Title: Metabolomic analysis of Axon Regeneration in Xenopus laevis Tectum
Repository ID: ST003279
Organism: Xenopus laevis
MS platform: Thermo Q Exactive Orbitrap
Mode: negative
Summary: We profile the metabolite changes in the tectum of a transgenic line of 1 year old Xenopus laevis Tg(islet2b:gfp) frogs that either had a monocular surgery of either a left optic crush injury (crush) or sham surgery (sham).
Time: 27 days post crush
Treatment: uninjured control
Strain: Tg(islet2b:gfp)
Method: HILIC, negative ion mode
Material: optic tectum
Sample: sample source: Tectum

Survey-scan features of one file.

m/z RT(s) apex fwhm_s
265.851 158 1.9e4 6
180.812 158 1.8e4 5
215.132 158 1.8e4 3
105.018 158 1.8e4 5
259.001 158 1.8e4 5
115.920 158 1.8e4 5
186.864 158 1.8e4 8
152.925 158 1.7e4 5
92.927 158 1.7e4 5
75.008 158 1.7e4 6
129.018 158 1.7e4 6
87.719 158 1.7e4 5
252.109 158 1.7e4 5
144.894 158 1.6e4 5
180.989 158 1.6e4 5
144.893 158 1.6e4 5
170.072 158 1.6e4 5
87.719 158 1.5e4 5
175.981 158 1.5e4 5
187.097 158 1.5e4 9
125.899 158 1.5e4 7
84.950 158 1.5e4 6
116.034 158 1.4e4 7
297.870 158 1.4e4 8
179.842 158 1.4e4 5
433.236 158 1.3e4 12
130.957 158 1.3e4 5
265.148 158 1.3e4 7
179.902 158 1.2e4 5
254.107 158 1.2e4 7
161.072 158 1.2e4 7
339.200 158 1.2e4 5
151.990 158 1.2e4 17
226.978 158 1.2e4 6
153.991 158 1.2e4 8
131.034 158 1.2e4 6
192.051 158 1.2e4 6
165.836 158 1.1e4 8
118.930 158 1.1e4 5
326.188 158 1.1e4 6
